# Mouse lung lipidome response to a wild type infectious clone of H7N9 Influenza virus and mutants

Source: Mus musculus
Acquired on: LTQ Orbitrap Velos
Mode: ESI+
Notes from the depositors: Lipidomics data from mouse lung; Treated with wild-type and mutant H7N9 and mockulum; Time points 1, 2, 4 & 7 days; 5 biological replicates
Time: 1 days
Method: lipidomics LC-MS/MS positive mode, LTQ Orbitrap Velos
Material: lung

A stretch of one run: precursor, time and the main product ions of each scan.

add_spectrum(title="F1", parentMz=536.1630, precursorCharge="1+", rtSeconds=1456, peaks={299.0603: 100, 281.0497: 74, 149.0441: 68, 344.9747: 39, 417.8549: 26, 415.0346: 15, 167.0546: 14, 359.0269: 12, 221.0831: 12, 223.0622: 10, 326.9639: 9, 341.0162: 9, 225.0418: 8, 358.8423: 7, 104.1065: 7, 320.9178: 7, 184.0721: 5, 239.0936: 5, 147.0648: 4, 302.9080: 4, 322.9135: 4, 476.8668: 4, 392.8475: 3, 261.9049: 3, 100.1113: 3, 355.0674: 3, 324.9861: 2, 283.0300: 2})

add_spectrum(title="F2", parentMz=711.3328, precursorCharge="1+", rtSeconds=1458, peaks={654.4188: 100, 694.4849: 55, 571.4705: 37, 184.0689: 30, 614.5482: 24, 653.4453: 22, 649.4395: 20, 652.3676: 17, 655.0765: 17, 695.5524: 17, 527.5059: 15, 667.5859: 15, 631.7551: 9, 553.5758: 9, 433.3967: 8, 693.5328: 7, 369.1683: 7, 615.3641: 7, 533.6131: 7, 339.3470: 6, 676.7617: 6, 370.3395: 6, 353.2056: 6, 531.7241: 6, 414.1831: 6, 669.3300: 5, 625.5261: 5, 682.3450: 5})

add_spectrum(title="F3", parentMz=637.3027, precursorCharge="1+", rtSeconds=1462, peaks={581.2394: 100, 637.3015: 58, 525.1771: 38, 393.0844: 16, 184.0724: 8, 337.0219: 8, 469.1155: 5, 449.1469: 3, 353.1873: 2})

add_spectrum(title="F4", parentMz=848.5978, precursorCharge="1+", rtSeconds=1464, peaks={730.5319: 100, 798.6262: 67, 676.4889: 64, 830.6306: 56, 816.7039: 50, 780.7294: 16, 812.6422: 14, 184.0056: 11, 663.6205: 7, 654.4430: 4, 707.6016: 4, 566.2637: 3, 761.5673: 3, 789.3796: 3, 653.7683: 2, 831.8640: 2})

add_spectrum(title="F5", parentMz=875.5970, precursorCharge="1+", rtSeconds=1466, peaks={857.5940: 100, 690.7673: 46, 817.6272: 36, 839.6221: 26, 843.6171: 11, 825.7174: 11, 815.2831: 11, 816.4579: 10, 788.5562: 10, 821.7025: 10, 757.5994: 9, 858.5105: 8, 832.5936: 7, 615.5504: 6, 716.6351: 6, 576.7830: 6, 734.4221: 6, 663.5687: 5, 735.7484: 4, 184.0325: 4, 813.5544: 4, 702.5172: 4, 661.5339: 4, 770.6648: 4, 645.5856: 4, 573.4133: 4, 688.6215: 4, 755.4790: 4})

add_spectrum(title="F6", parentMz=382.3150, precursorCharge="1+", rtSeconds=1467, peaks={103.0587: 100, 175.0430: 54, 364.4112: 41, 337.1709: 34, 365.2648: 18, 322.2763: 6, 347.3789: 6, 319.2156: 5, 346.3916: 4, 240.2128: 3, 304.0599: 3, 111.0160: 3, 324.3069: 3, 268.1122: 2, 211.2227: 2, 308.2362: 2, 287.2422: 2, 169.0040: 2, 270.8196: 2})

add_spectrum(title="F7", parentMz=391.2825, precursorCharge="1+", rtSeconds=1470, peaks={279.1268: 100, 148.9524: 94, 113.0709: 35, 166.9736: 20, 261.0574: 18, 373.2170: 16, 328.3211: 3})

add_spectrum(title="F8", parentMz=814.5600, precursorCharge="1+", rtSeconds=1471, peaks={629.6202: 100, 796.6317: 33, 714.5081: 18, 674.5133: 15, 184.0068: 8, 628.7452: 4, 795.8597: 4, 673.5085: 3, 778.5959: 3, 627.6704: 2, 630.5790: 2})

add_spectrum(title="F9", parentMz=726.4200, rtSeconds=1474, peaks={369.1812: 100, 184.0724: 66, 447.1678: 32, 653.3376: 8, 667.4826: 5, 726.4301: 5, 543.4952: 5, 533.4687: 4, 273.3052: 4, 305.6786: 4, 605.8309: 4, 108.0192: 3, 100.1107: 3, 148.1542: 3, 250.1071: 3, 595.7361: 3, 609.9362: 3, 577.0034: 3, 111.9708: 3, 203.0846: 3})

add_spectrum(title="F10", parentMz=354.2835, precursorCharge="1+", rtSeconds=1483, peaks={103.0825: 100, 175.0396: 72, 337.2270: 34, 336.3620: 10, 309.2266: 3})

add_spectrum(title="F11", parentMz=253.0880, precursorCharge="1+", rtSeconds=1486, peaks={235.1992: 100, 194.9945: 85, 211.0337: 76, 193.1163: 27, 217.2039: 22, 197.1516: 15, 211.8440: 10, 179.1720: 9, 175.1001: 7, 225.1513: 7, 151.0776: 5, 95.1228: 5, 169.0596: 4, 126.9615: 4, 189.1169: 3, 137.1343: 3, 147.0125: 3, 183.1571: 3, 113.1148: 2, 181.1879: 2, 208.2475: 2})

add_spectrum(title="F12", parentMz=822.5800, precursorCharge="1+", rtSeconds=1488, peaks={650.5106: 100, 804.7089: 69, 772.6466: 52, 704.5677: 30, 790.6156: 26, 754.6246: 18, 786.6650: 14, 183.9997: 13, 637.6375: 7, 623.6313: 2, 681.7023: 2})

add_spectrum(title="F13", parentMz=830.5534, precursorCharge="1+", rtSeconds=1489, peaks={812.6239: 100, 690.5228: 29, 794.6129: 26, 645.6172: 24, 184.0143: 19, 674.4691: 14, 689.5854: 11, 672.5942: 7, 813.6770: 7, 478.3919: 5, 811.7726: 4, 798.5858: 4, 496.5090: 3, 776.6017: 3, 743.6600: 3, 620.5536: 3, 660.5323: 2, 671.6276: 2, 771.7023: 2})

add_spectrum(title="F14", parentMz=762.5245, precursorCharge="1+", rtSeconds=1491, peaks={577.5863: 100, 184.0315: 19, 744.5475: 15, 662.5190: 11, 590.6252: 5, 621.6318: 4, 703.5105: 3, 622.5426: 2, 702.7274: 2})

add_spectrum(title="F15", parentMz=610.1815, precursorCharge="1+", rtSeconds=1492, peaks={355.0680: 100, 285.0082: 30, 221.0829: 29, 299.0604: 21, 149.0441: 17, 281.0497: 16, 239.0936: 12, 400.9827: 11, 415.0344: 8, 418.9939: 6, 184.0721: 6, 266.9969: 5, 344.9743: 5, 167.0545: 3, 425.3236: 3, 225.0409: 3, 489.0548: 2})

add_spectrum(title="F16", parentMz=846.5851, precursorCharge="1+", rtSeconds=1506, peaks={674.5320: 100, 828.6770: 83, 796.6405: 80, 728.5862: 49, 814.6699: 45, 778.6454: 24, 661.7238: 22, 184.0350: 15, 810.7516: 15, 652.4409: 7, 758.5497: 5, 564.2699: 5, 705.6608: 4, 647.5940: 4, 675.6266: 4, 605.6605: 3, 759.6447: 3, 787.5217: 3, 829.6589: 2, 496.3051: 2, 562.3279: 2, 650.4366: 2})

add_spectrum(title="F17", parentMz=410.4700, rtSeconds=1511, peaks={410.4671: 100, 392.3262: 17, 217.0135: 12, 393.3119: 9, 365.3290: 6, 369.1011: 5, 350.2688: 3, 123.0366: 2, 352.2765: 2, 374.2988: 1, 329.2438: 1, 215.1125: 1, 291.1711: 1, 375.3073: 1, 394.3186: 1, 280.2796: 1, 195.2233: 1, 347.2206: 1, 164.1099: 1, 111.0634: 1, 95.0923: 1, 353.1746: 1, 113.0232: 1, 279.2580: 1, 321.1583: 1, 153.1701: 1, 289.1886: 1, 354.1857: 1})

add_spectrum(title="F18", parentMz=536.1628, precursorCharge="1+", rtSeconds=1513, peaks={299.0604: 100, 281.0499: 73, 149.0441: 56, 415.0347: 40, 344.9745: 24, 359.0270: 13, 167.0546: 12, 221.0834: 11, 223.0626: 11, 341.0164: 9, 417.8556: 9, 326.9643: 6, 476.8673: 5, 239.0937: 5, 225.0416: 4, 147.0649: 4, 104.1065: 3, 100.1120: 2, 355.0696: 2, 358.8463: 2})

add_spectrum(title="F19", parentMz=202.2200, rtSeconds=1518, peaks={142.0620: 100, 184.1121: 54, 185.1623: 52, 159.9939: 31, 156.1296: 11, 113.0995: 7, 141.1113: 7, 143.1329: 7, 114.0172: 6, 158.1959: 6, 146.0874: 5, 161.0791: 5, 162.0953: 4, 167.0924: 4, 185.9508: 4})

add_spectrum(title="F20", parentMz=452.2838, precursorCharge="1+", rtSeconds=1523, peaks={407.3501: 100, 434.4458: 50, 435.5081: 27, 389.3896: 18, 258.3080: 9, 416.4079: 9, 393.4087: 7, 433.4935: 7, 363.2523: 5, 295.2087: 5, 392.4034: 5, 378.0129: 4, 371.3787: 4, 379.3792: 4, 406.4235: 3, 391.6794: 3, 123.1299: 3, 408.4486: 3, 184.1585: 3, 336.4041: 3, 109.1394: 3, 339.2727: 3, 409.3659: 3, 390.6810: 3, 387.2076: 3, 141.1088: 3, 370.2910: 3, 279.2303: 2})

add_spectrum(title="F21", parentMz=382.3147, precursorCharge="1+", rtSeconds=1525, peaks={103.0443: 100, 175.0758: 52, 364.3083: 40, 337.3075: 21, 365.3530: 13, 322.3068: 9, 347.1615: 5, 376.9269: 4, 196.1599: 3, 339.3185: 3, 123.0743: 3, 346.2253: 3, 324.2911: 3, 101.0598: 3, 350.3452: 3, 323.2566: 3, 321.2596: 3, 341.2353: 3, 151.0717: 3, 309.3599: 3, 324.9996: 2, 348.2859: 2, 338.1927: 2})

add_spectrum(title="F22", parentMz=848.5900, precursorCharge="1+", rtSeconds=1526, peaks={676.5194: 100, 830.7710: 65, 798.6785: 64, 730.7012: 40, 816.7474: 33, 780.6870: 16, 812.7139: 15, 184.0211: 12, 707.6357: 9, 663.7552: 8, 761.6746: 6, 694.5852: 5, 533.4641: 4, 704.5657: 4, 571.4197: 4, 656.5406: 3, 830.0734: 3, 831.6636: 3, 760.7045: 3, 649.8053: 3, 341.3652: 2, 566.3948: 2, 605.6844: 2, 577.6768: 2, 564.3926: 2, 729.6104: 2, 668.5474: 2, 563.3647: 2})

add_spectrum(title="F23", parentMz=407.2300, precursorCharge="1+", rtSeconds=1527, peaks={295.0921: 100, 277.0090: 20, 182.9608: 17, 389.3753: 5, 111.0951: 5, 164.9960: 3})

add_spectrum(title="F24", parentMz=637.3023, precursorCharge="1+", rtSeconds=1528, peaks={581.2394: 100, 525.1771: 41, 393.0844: 14, 637.2996: 10, 337.0221: 8, 184.0721: 7, 469.1145: 5})

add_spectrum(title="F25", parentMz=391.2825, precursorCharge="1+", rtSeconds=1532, peaks={279.1365: 100, 148.9940: 98, 113.0679: 33, 166.9873: 25, 261.0668: 23, 373.3199: 14, 374.2701: 2})

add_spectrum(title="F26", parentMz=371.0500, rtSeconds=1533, peaks={329.0207: 100, 353.1525: 29, 195.0343: 25, 259.1484: 25, 355.1541: 20, 310.8484: 14, 294.9873: 13, 129.0777: 10, 147.0229: 8, 241.1805: 5, 325.3052: 5, 352.2545: 4, 313.0947: 4, 203.1356: 3, 269.0768: 3, 287.0018: 3, 326.2723: 3, 252.9755: 3, 268.2151: 2, 283.1810: 2, 237.0974: 2})

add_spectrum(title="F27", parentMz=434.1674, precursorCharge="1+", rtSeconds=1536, peaks={237.0779: 100, 98.9839: 12, 163.0597: 11, 100.1121: 4, 181.0693: 3, 169.0863: 3, 123.1165: 2})

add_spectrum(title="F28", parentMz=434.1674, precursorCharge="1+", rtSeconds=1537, peaks={385.1422: 100, 417.0206: 39, 237.0944: 32, 385.8376: 6, 389.2241: 4, 415.5123: 4, 237.7643: 3, 322.9612: 2, 371.2928: 2})

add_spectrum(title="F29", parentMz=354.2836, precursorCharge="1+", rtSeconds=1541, peaks={103.0825: 100, 175.0905: 64, 337.2747: 35, 336.3411: 10, 309.2642: 4, 267.0139: 2})

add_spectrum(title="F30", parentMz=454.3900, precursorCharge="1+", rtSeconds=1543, peaks={135.0366: 100, 391.3074: 55, 409.3995: 36, 436.3445: 27, 437.4094: 15, 95.0995: 4, 394.3195: 4, 153.1158: 4, 408.4386: 4, 396.4881: 3, 419.3856: 2, 395.4074: 2, 351.3687: 2})

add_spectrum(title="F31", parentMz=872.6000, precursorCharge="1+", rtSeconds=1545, peaks={854.6343: 100, 700.5060: 80, 822.6323: 79, 754.5675: 62, 840.6400: 58, 804.6409: 28, 687.6267: 25, 836.6144: 20, 183.9596: 15, 855.6226: 6, 813.6044: 5, 742.6478: 5, 796.7028: 4, 814.8966: 4, 785.4387: 4, 823.5710: 3, 755.6504: 3, 673.6173: 3, 731.7279: 3, 756.6018: 3, 828.6346: 3, 774.6173: 3, 662.6074: 3, 629.7109: 2, 772.5972: 2, 702.6016: 2})

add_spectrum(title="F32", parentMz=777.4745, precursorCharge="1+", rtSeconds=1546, peaks={592.7180: 100, 759.6855: 84, 653.6078: 28, 636.6263: 26, 714.6370: 23, 591.9480: 21, 759.0060: 20, 652.8804: 18, 733.5659: 13, 184.0647: 13, 741.7454: 13, 392.4082: 12, 721.6598: 11, 760.6992: 10, 469.9812: 10, 719.6538: 9, 745.6307: 9, 718.6450: 9, 732.3838: 9, 746.5342: 8, 690.3268: 8, 295.1989: 7, 510.4728: 7, 679.6610: 7, 701.6156: 6, 385.3893: 6, 514.3726: 6, 716.7903: 6})

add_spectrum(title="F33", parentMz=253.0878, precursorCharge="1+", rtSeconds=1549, peaks={235.1248: 100, 210.9537: 74, 194.9980: 60, 217.1805: 22, 193.0450: 20, 169.0370: 9, 175.0493: 7, 137.1517: 7, 177.1238: 7, 236.0719: 6, 151.0881: 5, 125.0516: 5, 179.1411: 5, 207.1853: 5, 211.7888: 4, 165.1722: 4, 197.1724: 3, 161.0730: 3, 225.1797: 3, 141.1869: 3, 121.0833: 3, 111.0984: 2, 119.1587: 2})

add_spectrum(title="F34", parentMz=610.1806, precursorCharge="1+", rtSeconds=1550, peaks={355.0680: 100, 221.0831: 30, 285.0082: 29, 299.0603: 22, 149.0441: 17, 281.0496: 15, 239.0938: 13, 400.9825: 10, 415.0345: 9, 418.9929: 7, 344.9745: 5, 266.9978: 5, 184.0723: 5, 311.2927: 4, 167.0552: 3, 225.0431: 2})

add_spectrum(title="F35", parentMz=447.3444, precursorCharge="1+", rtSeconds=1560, peaks={289.0610: 100, 431.1048: 79, 141.0710: 73, 307.1472: 37, 429.3891: 31, 85.0946: 15, 430.2980: 11, 387.3483: 9, 389.3640: 7, 402.3733: 7, 411.3134: 6, 149.0431: 6, 384.2696: 4, 343.0964: 4, 366.3791: 3, 341.1528: 2, 371.2985: 2})

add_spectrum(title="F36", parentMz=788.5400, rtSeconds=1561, peaks={603.5695: 100, 770.6125: 27, 183.9787: 13, 647.5659: 4, 769.9294: 2, 771.5410: 2, 604.5162: 2})

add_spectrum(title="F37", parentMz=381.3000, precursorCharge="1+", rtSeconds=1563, peaks={363.3016: 100, 345.3718: 18, 321.3766: 10, 364.3284: 10, 325.3021: 10, 336.2871: 10, 269.1504: 8, 323.3688: 7, 335.4083: 6, 151.1991: 4, 307.9342: 4, 279.3329: 4, 339.2896: 4, 123.1203: 3, 193.1216: 3, 111.0851: 3, 235.2501: 3, 125.1595: 3, 297.1322: 3, 338.2335: 3, 337.2672: 3, 109.1253: 3, 179.2257: 3, 293.2523: 2, 153.1582: 2, 285.2172: 2, 137.1086: 2, 207.1903: 2})

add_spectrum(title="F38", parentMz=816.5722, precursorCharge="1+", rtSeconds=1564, peaks={798.6168: 100, 631.6163: 79, 183.9861: 12, 780.6760: 8, 676.6022: 8, 675.5590: 5, 716.5646: 4, 630.6614: 4, 799.6464: 4, 629.6990: 2, 632.6077: 2})

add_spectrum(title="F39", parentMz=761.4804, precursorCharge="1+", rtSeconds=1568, peaks={219.1307: 100, 184.0039: 26, 744.6069: 16, 743.7784: 11, 688.5251: 9, 576.6250: 8, 589.6198: 8, 203.1255: 7, 632.4388: 6, 687.8208: 5, 631.7242: 4, 184.9933: 4, 282.0283: 3, 575.7500: 3, 742.9957: 3, 620.5801: 3, 701.5156: 2, 505.1372: 2, 281.0710: 2})

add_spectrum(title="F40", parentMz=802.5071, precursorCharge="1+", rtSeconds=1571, peaks={617.5983: 100, 784.5922: 75, 661.5994: 38, 183.9773: 19, 766.5416: 15, 704.6350: 11, 785.6726: 11, 770.6279: 9, 752.6561: 9, 783.6718: 8, 678.4786: 8, 702.5198: 8, 662.5791: 7, 463.9993: 7, 744.5520: 7, 677.5095: 6, 715.5096: 6, 603.6621: 6, 743.4985: 6, 495.3886: 5, 618.6399: 5, 756.1433: 5, 620.4525: 5, 758.6420: 5, 748.7433: 4, 742.6302: 4, 691.5385: 4, 413.0898: 4})

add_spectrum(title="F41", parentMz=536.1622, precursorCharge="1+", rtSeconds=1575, peaks={299.0604: 100, 281.0499: 76, 149.0442: 62, 415.0349: 38, 344.9749: 25, 359.0270: 15, 167.0546: 13, 221.0833: 11, 223.0624: 11, 341.0158: 10, 326.9641: 7, 239.0934: 5, 147.0651: 5, 417.8561: 4, 225.0422: 4, 100.1119: 3, 476.8680: 3, 355.0689: 2})

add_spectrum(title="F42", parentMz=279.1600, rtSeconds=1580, peaks={205.0563: 100, 261.2308: 29, 148.9880: 22, 223.1803: 7, 167.1316: 6, 251.3166: 4, 109.1486: 3, 177.1404: 3, 209.1490: 3, 203.0203: 2, 221.1848: 2, 237.1783: 2, 191.1327: 2})

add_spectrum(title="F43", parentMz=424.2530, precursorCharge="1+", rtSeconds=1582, peaks={406.4364: 100, 379.2936: 61, 407.3951: 57, 364.2415: 23, 405.4947: 18, 361.2181: 17, 362.2708: 12, 365.3688: 10, 389.3557: 10, 295.2944: 8, 366.2256: 7, 367.2775: 6, 264.2752: 6, 113.1273: 6, 380.3632: 6, 383.2143: 5, 311.3555: 5, 294.2318: 5, 287.2225: 5, 327.3017: 5, 222.1001: 5, 415.4591: 4, 339.1883: 4, 115.0700: 4, 304.2700: 4, 231.2136: 4, 325.2260: 4, 324.2816: 3})

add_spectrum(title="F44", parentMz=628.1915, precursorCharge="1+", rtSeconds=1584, peaks={371.1435: 100, 341.3326: 82, 445.1358: 49, 223.0834: 35, 593.2260: 34, 355.1070: 25, 610.7647: 24, 342.3310: 18, 611.4917: 9, 207.0572: 9, 565.4863: 7, 609.6462: 7, 389.1259: 4, 297.1440: 4, 547.5874: 3, 203.1970: 3, 620.1766: 3, 569.5807: 2, 393.4502: 2, 269.2406: 2, 240.8462: 2, 397.3449: 2, 429.1972: 2, 582.6093: 2, 473.8943: 2, 533.5287: 2, 567.4573: 2, 551.6528: 2})

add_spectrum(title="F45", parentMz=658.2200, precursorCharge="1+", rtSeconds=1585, peaks={373.1049: 100, 371.0675: 56, 447.1115: 45, 372.0750: 40, 357.0540: 39, 595.1818: 35, 222.9879: 27, 355.0593: 23, 446.1257: 16, 356.0786: 15, 445.1135: 13, 224.9765: 11, 223.9872: 9, 206.9862: 7, 431.1101: 5, 208.9627: 4, 594.2932: 4, 297.0872: 3, 299.0799: 3, 391.1858: 3, 579.2405: 3, 429.0997: 3, 389.0147: 2, 208.0943: 2, 298.1157: 2, 640.6045: 2, 281.0734: 2})

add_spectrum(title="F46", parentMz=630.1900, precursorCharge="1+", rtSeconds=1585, peaks={373.1158: 100, 371.1958: 72, 612.5192: 69, 595.3840: 51, 447.2265: 46, 372.1715: 45, 223.0568: 31, 594.6533: 26, 613.5200: 24, 341.2885: 22, 611.6166: 22, 345.3132: 21, 445.2195: 20, 357.1802: 15, 532.6525: 15, 224.1135: 14, 206.9313: 14, 342.3833: 12, 567.3456: 12, 355.1320: 11, 446.2409: 11, 267.0779: 11, 225.0827: 10, 489.4714: 10, 569.3862: 10, 356.1513: 9, 585.4970: 8, 549.2719: 8})

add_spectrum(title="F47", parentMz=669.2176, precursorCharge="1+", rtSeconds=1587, peaks={651.5046: 100, 571.5927: 94, 484.5741: 68, 613.1530: 51, 605.6171: 36, 609.4542: 34, 610.7777: 30, 650.5602: 27, 341.3679: 26, 608.6251: 20, 638.9916: 19, 410.8222: 19, 545.7162: 19, 606.5991: 18, 578.6231: 17, 528.5196: 16, 581.4172: 16, 593.5160: 15, 400.2241: 15, 549.5818: 15, 447.1313: 14, 373.1615: 14, 481.4268: 13, 634.6211: 13, 611.4451: 13, 633.4985: 13, 523.4539: 12, 537.4036: 12})

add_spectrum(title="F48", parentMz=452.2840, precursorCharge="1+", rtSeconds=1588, peaks={407.2822: 100, 434.3710: 35, 435.4352: 33, 389.3392: 8, 416.3503: 7, 433.7377: 7, 417.3763: 6, 392.3997: 5, 122.9623: 4, 306.3700: 3, 408.4062: 3, 295.2440: 3, 279.1964: 3, 298.3433: 3, 394.4243: 3, 367.1155: 3, 239.1713: 2, 195.1624: 2, 405.8027: 2, 99.0725: 2, 139.0143: 2, 371.1967: 2, 307.2394: 2, 423.0177: 2})

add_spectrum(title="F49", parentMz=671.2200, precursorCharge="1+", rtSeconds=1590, peaks={653.4667: 100, 652.7241: 66, 573.5887: 54, 612.6769: 41, 610.8809: 33, 654.3770: 31, 486.3533: 29, 611.7692: 29, 483.4566: 29, 613.5561: 27, 608.7983: 24, 415.2133: 24, 551.5039: 23, 607.5615: 22, 385.3376: 21, 623.3765: 20, 639.3912: 20, 572.5387: 19, 615.3666: 18, 303.0978: 17, 525.2778: 16, 369.2151: 15, 634.4782: 15, 311.0672: 15, 554.0462: 14, 391.4553: 14, 355.2207: 14, 583.6185: 14})

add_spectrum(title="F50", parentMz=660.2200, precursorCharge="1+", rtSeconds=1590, peaks={373.0917: 100, 375.0838: 75, 374.0729: 50, 597.1227: 45, 357.0226: 43, 449.0896: 43, 447.2621: 34, 359.1297: 31, 224.9886: 30, 372.0672: 23, 223.0246: 22, 358.1625: 21, 448.1694: 18, 371.0500: 17, 356.1440: 11, 642.5998: 9, 223.9973: 8, 446.3587: 8, 209.0101: 8, 355.1266: 7, 641.5904: 7, 299.1198: 6, 206.9682: 6, 227.0361: 6, 298.1165: 5, 431.1003: 5, 226.0489: 5, 433.1703: 4})

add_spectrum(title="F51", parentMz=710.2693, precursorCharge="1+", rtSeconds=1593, peaks={665.5200: 100, 692.6388: 97, 647.5619: 86, 569.5220: 82, 371.1735: 56, 611.7552: 51, 693.6549: 48, 634.6652: 38, 525.4746: 36, 629.5150: 33, 648.3275: 26, 503.3265: 25, 668.0680: 25, 664.5474: 24, 598.4268: 24, 341.1883: 23, 622.4291: 22, 544.9828: 21, 596.6914: 21, 691.5922: 20, 678.4584: 19, 612.7934: 18, 626.4246: 17, 511.3560: 17, 654.5769: 16, 682.5417: 15, 184.0540: 14, 586.5558: 14})
